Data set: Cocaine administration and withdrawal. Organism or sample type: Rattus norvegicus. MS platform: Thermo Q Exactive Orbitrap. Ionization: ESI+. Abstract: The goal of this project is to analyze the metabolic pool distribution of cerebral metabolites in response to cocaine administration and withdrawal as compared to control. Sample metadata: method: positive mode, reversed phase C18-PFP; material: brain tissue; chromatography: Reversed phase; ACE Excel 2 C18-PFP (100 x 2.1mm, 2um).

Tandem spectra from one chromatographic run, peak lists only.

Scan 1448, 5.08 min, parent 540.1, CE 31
strong (>30%): 493.1 506.8 507.8 509.1 521.2 522.2 523.3
medium (5-30%): 281.1 393.1 411.1 424.3 455.3 466.3 478.6 490.9 495.2 505.3 511.1 512.1 527.5 528.6 530.0

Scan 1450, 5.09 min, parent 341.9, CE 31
strong (>30%): 325.0
weak (<5%): 309.1 310.3 323.2

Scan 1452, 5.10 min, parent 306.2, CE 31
strong (>30%): 288.9
medium (5-30%): 145.1
weak (<5%): 216.4 217.0

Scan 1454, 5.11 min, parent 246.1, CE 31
strong (>30%): 227.1 228.2 229.2
medium (5-30%): 156.2 157.2 170.9 185.1 199.0 200.1 201.0 203.0 213.1 214.1 215.1 217.4 218.2 232.1 237.7
weak (<5%): 155.3 187.2 202.1 216.5

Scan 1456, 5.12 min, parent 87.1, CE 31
strong (>30%): 55.1 69.2
medium (5-30%): 57.2

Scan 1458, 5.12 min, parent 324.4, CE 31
strong (>30%): 100.1 306.4
medium (5-30%): 113.1 221.2 244.4 261.2 262.3 280.3 286.4 287.3 288.3 305.3 307.4
weak (<5%): 128.2 207.3 220.3 235.3 239.3 243.3 258.3 259.3 304.5

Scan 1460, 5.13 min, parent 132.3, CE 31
strong (>30%): 86.1
weak (<5%): 89.1

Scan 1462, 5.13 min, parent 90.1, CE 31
strong (>30%): 61.8 72.1
medium (5-30%): 60.4
weak (<5%): 57.9 72.9 90.3

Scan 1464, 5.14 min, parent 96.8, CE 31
strong (>30%): 55.2 69.1 79.2
weak (<5%): 68.2 78.6 81.2 97.2

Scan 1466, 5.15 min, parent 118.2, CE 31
strong (>30%): 72.1

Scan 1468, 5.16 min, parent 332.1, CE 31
strong (>30%): 297.2
medium (5-30%): 314.2
weak (<5%): 191.1 299.1 300.1 313.2 315.1

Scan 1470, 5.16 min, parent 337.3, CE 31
strong (>30%): 263.1 305.1 319.1
medium (5-30%): 127.2 197.0 237.3 264.1 266.2 279.3 290.6 291.4 292.7 293.5 304.1 306.1 307.0 320.1 322.6 327.5 329.1 337.4
weak (<5%): 187.4

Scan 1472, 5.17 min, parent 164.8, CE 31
strong (>30%): 133.0
medium (5-30%): 132.0 134.0
weak (<5%): 118.0

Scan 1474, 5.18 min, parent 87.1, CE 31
strong (>30%): 55.1 69.1
medium (5-30%): 57.2

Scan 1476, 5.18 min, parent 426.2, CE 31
strong (>30%): 373.2
medium (5-30%): 355.2 372.5 381.1 390.4 391.0 393.3
weak (<5%): 364.9 379.2 380.3 382.1 383.2 394.3 407.2 408.3 409.3 417.2

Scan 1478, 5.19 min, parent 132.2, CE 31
strong (>30%): 86.2

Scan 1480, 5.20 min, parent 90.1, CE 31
strong (>30%): 61.9 72.1
medium (5-30%): 60.6
weak (<5%): 58.2

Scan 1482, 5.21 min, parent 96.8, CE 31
strong (>30%): 55.1 69.2 79.0
medium (5-30%): 60.2 68.1

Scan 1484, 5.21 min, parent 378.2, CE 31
strong (>30%): 288.9 360.9
medium (5-30%): 144.9 216.1 216.7
weak (<5%): 288.3

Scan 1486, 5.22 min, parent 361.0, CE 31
strong (>30%): 343.4 361.2
medium (5-30%): 167.1 216.2 278.7 297.9 301.2 303.2 305.4 312.9 315.2 316.4 317.1 328.1 329.2 330.3 331.6 332.5 333.3 342.2 344.4 350.6

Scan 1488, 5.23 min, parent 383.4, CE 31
strong (>30%): 327.0 365.0 383.4
medium (5-30%): 146.2 157.4 164.7 245.0 269.6 293.1 311.2 312.5 323.6 328.1 336.8 339.1 349.0 350.6 351.4 381.2
weak (<5%): 161.3 292.0 338.1

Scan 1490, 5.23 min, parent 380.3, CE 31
strong (>30%): 361.9
medium (5-30%): 145.0 146.0 217.7 289.2 290.0
weak (<5%): 216.3 217.0 363.0

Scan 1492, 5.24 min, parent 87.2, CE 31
strong (>30%): 55.1 69.1
medium (5-30%): 57.2
weak (<5%): 87.0

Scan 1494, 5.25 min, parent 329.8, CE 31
strong (>30%): 255.1 259.1 269.3 273.0 283.2 287.1 297.0 301.1 311.2 312.2 313.1
medium (5-30%): 251.0 259.9 267.2 274.2 281.2 284.0 285.0 298.2 299.3 303.0 315.0

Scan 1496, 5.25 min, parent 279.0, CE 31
strong (>30%): 204.8
medium (5-30%): 149.1

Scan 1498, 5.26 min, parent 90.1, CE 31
strong (>30%): 61.2 61.9 72.1
medium (5-30%): 58.1 90.1
weak (<5%): 73.1

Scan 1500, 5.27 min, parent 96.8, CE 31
strong (>30%): 55.1 69.2 79.2 89.1 97.0
medium (5-30%): 67.3 68.1

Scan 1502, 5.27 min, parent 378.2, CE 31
strong (>30%): 360.9
medium (5-30%): 145.0 216.8 288.4 289.0
weak (<5%): 216.0

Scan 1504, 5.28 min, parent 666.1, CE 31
strong (>30%): 603.7 604.6 647.7 648.7
medium (5-30%): 485.2 532.3 603.0 605.6 633.6 646.6 649.8
weak (<5%): 215.2 309.3 358.3 382.4 400.3 407.4 486.4 533.3 591.4 632.7 634.6

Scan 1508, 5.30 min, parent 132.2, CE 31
strong (>30%): 86.1
weak (<5%): 89.1

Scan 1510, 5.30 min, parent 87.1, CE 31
strong (>30%): 55.1 69.1
medium (5-30%): 57.1

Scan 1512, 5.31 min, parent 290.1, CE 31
strong (>30%): 272.9
medium (5-30%): 257.0 271.2
weak (<5%): 215.0 221.0 227.0 228.0 229.0 243.0 244.0 245.1 247.0 255.2 258.1 259.1 261.1 262.0

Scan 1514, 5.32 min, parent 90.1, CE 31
strong (>30%): 62.1 72.1
medium (5-30%): 60.5 61.3
weak (<5%): 58.2 73.2 90.2

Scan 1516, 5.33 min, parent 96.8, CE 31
strong (>30%): 69.2 79.2
medium (5-30%): 54.9 67.0

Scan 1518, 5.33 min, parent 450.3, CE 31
strong (>30%): 289.0 433.0
medium (5-30%): 145.1 216.6 360.9 432.4
weak (<5%): 144.4 288.3

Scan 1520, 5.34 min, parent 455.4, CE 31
strong (>30%): 436.5 437.2 455.5
medium (5-30%): 202.5 262.7 289.9 291.0 313.7 352.3 359.3 379.4 383.3 386.3 394.9 409.2 423.7 425.9 426.6 438.3 446.1
weak (<5%): 264.9 424.6

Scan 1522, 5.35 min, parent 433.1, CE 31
strong (>30%): 373.0 390.9 400.4 401.2 403.4 415.3 416.3 419.2
medium (5-30%): 271.1 274.5 278.4 289.0 321.2 359.0 361.1 365.2 387.1 388.0 389.0 394.6 402.3 414.2

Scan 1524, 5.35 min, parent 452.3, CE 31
strong (>30%): 433.9
medium (5-30%): 145.0 216.5 217.7 289.2 290.0 435.1
weak (<5%): 146.1 288.4 360.8 361.9

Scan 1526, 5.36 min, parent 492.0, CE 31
strong (>30%): 243.2 381.2 426.9 459.0 473.0 474.4 490.5
medium (5-30%): 259.2 266.9 347.2 419.3 421.2 431.4 433.1 445.1 445.9 460.4 461.3 463.2 475.5 476.5 482.8

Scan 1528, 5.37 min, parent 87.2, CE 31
strong (>30%): 55.1 69.1
medium (5-30%): 57.1
weak (<5%): 59.3

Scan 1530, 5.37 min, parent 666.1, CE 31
strong (>30%): 553.1 609.2 647.5 648.5
medium (5-30%): 308.7 311.4 485.3 551.9 591.5 603.7 604.6 605.6 608.3 610.3 629.2 632.7 633.7 634.4 645.6 646.6 650.0 664.4

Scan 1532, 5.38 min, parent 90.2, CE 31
strong (>30%): 61.4 62.1 72.1
medium (5-30%): 59.7 60.7
weak (<5%): 57.8 74.0 75.3 89.9

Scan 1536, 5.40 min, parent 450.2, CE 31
strong (>30%): 289.0 433.0
medium (5-30%): 144.5 145.2 216.6 361.0 432.3
weak (<5%): 288.3

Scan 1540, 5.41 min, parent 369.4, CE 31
strong (>30%): 135.2 147.2 149.2 161.2 175.2 189.3 203.2 215.2 229.2 233.2 243.2 257.2 259.3 273.3 287.2
medium (5-30%): 163.3 179.1 217.3 219.3 247.3 313.3 351.3

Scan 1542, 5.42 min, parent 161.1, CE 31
strong (>30%): 129.1
medium (5-30%): 117.1 128.2 143.0
weak (<5%): 114.1 115.1 133.1 142.0 144.1

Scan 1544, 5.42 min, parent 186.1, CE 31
strong (>30%): 110.2 153.1 154.1 167.1 168.1 169.0
medium (5-30%): 111.1 123.2 125.3 126.2 130.2 139.1 140.2 141.1 143.1 149.1 151.1 155.0 157.1 158.2 159.2 170.0

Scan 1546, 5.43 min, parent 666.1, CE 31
strong (>30%): 603.7 608.8 609.4 647.2 648.3
medium (5-30%): 364.3 485.5 496.4 552.5 553.4 558.5 604.6 605.5 610.6 613.0 618.9 619.6 633.0 633.7 634.5 642.9 649.6

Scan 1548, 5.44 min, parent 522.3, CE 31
strong (>30%): 289.0 505.0
medium (5-30%): 216.7 288.3 360.9 433.0

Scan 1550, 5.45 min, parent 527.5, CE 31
strong (>30%): 481.3 509.0 527.5
medium (5-30%): 290.2 291.0 327.1 437.1 509.9
weak (<5%): 199.6 274.1 292.1 329.9 364.8 414.6 433.3 455.5 456.4 462.8 465.8 482.0 484.9 517.4

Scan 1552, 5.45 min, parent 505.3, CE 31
strong (>30%): 288.9 307.1 343.3 347.4 415.3 435.0 442.7 445.0 459.3 460.6 473.4 476.3 477.4 484.6 487.2 488.1 490.7
medium (5-30%): 295.1 349.3 453.6 474.3 489.2

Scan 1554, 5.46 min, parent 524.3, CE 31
strong (>30%): 506.1
medium (5-30%): 216.8 289.0 290.0 361.2 362.1 434.0 505.4 507.1
weak (<5%): 216.0 217.7 288.3 433.0

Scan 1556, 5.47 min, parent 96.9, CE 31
strong (>30%): 55.2 69.1

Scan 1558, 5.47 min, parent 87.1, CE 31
strong (>30%): 55.1 69.1
medium (5-30%): 57.2
weak (<5%): 87.2

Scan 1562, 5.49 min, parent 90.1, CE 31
strong (>30%): 62.1 72.0
medium (5-30%): 61.4 73.1
weak (<5%): 59.4 60.6 90.1

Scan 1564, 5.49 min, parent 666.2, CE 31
strong (>30%): 609.2 629.4 634.5 646.8 647.5 648.4
medium (5-30%): 252.3 485.3 503.0 547.7 553.2 575.5 603.9 604.7 607.3 618.5 619.8 620.7 633.4 649.3 664.6 666.0

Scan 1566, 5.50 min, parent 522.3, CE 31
strong (>30%): 184.1 289.0 504.9
medium (5-30%): 216.0 216.9 360.9 433.2 504.2
weak (<5%): 288.3 432.5 489.2

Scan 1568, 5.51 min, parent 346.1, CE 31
strong (>30%): 329.1
medium (5-30%): 285.0 311.2 313.0 315.2
weak (<5%): 237.1 257.2 271.1 297.0 302.6 314.1 317.1 327.2

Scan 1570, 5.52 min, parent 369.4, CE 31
strong (>30%): 135.1 147.1 149.1 161.2 175.3 189.2 203.2 215.2 229.3 233.3 243.3 247.3 257.2 259.2 273.2 287.3
medium (5-30%): 163.2 201.2 217.3 219.3 285.3 313.3

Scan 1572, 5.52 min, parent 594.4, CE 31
strong (>30%): 289.1 577.0
medium (5-30%): 216.7 288.5 360.9 432.8 505.0
weak (<5%): 504.0

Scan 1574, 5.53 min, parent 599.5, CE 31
strong (>30%): 580.6 581.3 599.5
medium (5-30%): 219.5 254.1 289.9 290.7 310.8 325.0 349.2 361.1 365.9 435.9 518.5 526.4 527.4 546.9 552.5 553.5 554.5 568.7 582.3
